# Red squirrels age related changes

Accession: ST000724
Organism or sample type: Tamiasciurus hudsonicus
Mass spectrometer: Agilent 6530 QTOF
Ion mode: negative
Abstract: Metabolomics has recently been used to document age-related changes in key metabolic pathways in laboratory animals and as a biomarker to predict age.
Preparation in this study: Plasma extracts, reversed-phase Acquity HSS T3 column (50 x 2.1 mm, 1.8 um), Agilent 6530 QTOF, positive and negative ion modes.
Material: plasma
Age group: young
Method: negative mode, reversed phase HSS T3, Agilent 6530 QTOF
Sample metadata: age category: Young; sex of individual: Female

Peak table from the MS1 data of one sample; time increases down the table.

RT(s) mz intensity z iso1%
93 162.996 5.1e3 - -
93 139.016 2.9e3 - -
93 297.059 2.4e3 - -
94 143.034 1.9e3 - -
94 307.058 4.9e3 - -
94 163.058 2.4e3 - -
95 174.077 4.9e3 - -
95 359.099 4.0e3 - -
95 164.835 3.2e3 - -
95 173.043 2.6e3 - -
95 324.098 2.2e3 - -
95 309.064 2.0e3 - -
96 162.838 8.9e3 - -
96 310.150 4.2e3 - -
96 165.037 3.3e3 - -
96 144.066 2.8e3 - -
97 188.048 5.2e3 - -
97 462.240 3.0e3 1 24
97 172.060 2.9e3 - -
97 266.059 2.8e3 - -
97 547.329 2.3e3 1 36
97 377.148 1.7e3 - -
97 283.161 5.1e3 - -
97 85.029 2.2e3 - -
97 226.074 2.2e3 - -
97 351.149 2.1e3 - -
97 204.085 2.0e3 - -
97 358.159 1.6e3 - -
98 159.030 6.5e3 - -
98 313.058 2.5e3 - -
98 420.149 2.5e3 - -
98 199.074 2.0e3 - -
98 99.009 1.7e3 - -
98 160.841 1.0e4 1 4
98 207.050 2.9e3 - -
100 160.061 5.7e3 - -
100 393.017 1.8e3 - -
100 244.043 4.6e3 - -
102 128.054 2.8e3 - -
102 410.131 2.4e3 - -
102 389.109 2.3e3 - -
103 157.013 2.9e3 - -
103 145.014 2.4e3 - -
103 164.945 2.1e3 - -
104 273.073 7.3e3 1 16
104 189.037 2.7e3 - -
104 174.956 1.7e3 - -
104 133.050 4.2e3 - -
104 227.067 3.4e3 - -
104 393.020 2.1e3 - -
105 326.035 1.7e3 - -
105 85.030 4.4e3 - -
106 145.051 1.2e4 1 9
107 187.026 6.7e3 - -
107 87.009 1.6e3 - -
108 432.114 5.1e3 1 27
108 413.132 3.9e3 1 27
108 200.010 3.2e3 - -
108 210.040 2.8e3 - -
108 257.819 2.1e3 - -
108 304.891 1.8e3 - -
108 322.114 1.7e3 - -
108 326.039 1.9e3 - -
109 131.035 1.0e4 1 7
109 219.077 2.5e3 - -
109 475.168 3.4e3 1 24
109 302.067 2.0e3 - -
109 227.904 1.6e3 - -
110 393.102 1.2e4 1 21
110 229.069 3.0e3 1 16
110 677.088 2.1e3 - -
111 327.030 5.2e3 - -
111 326.036 2.3e3 - -
112 292.140 3.0e3 - -
112 96.960 8.9e3 - -
112 818.245 2.8e3 1 32
112 415.146 2.0e3 - -
113 593.114 1.2e4 1 29
113 847.199 8.1e3 1 39
113 615.095 7.6e3 1 27
113 282.084 6.6e3 - -
113 571.131 6.3e3 1 41
113 205.036 5.7e3 1 12
113 550.165 5.5e3 1 32
113 357.102 5.3e3 1 21
113 586.141 4.3e3 1 24
113 625.122 4.2e3 1 29
113 803.234 4.1e3 1 39
113 318.061 1.7e3 - -
113 655.103 2.6e3 1 30
114 387.021 7.8e3 - -
114 403.049 3.8e3 1 19
114 397.032 1.8e3 - -
114 197.054 8.1e3 - -
114 379.085 4.1e3 - -
115 209.069 2.1e3 - -
115 207.051 2.8e3 1 17
116 232.977 4.5e3 - -
116 182.045 7.8e3 - -
116 171.064 2.3e3 - -
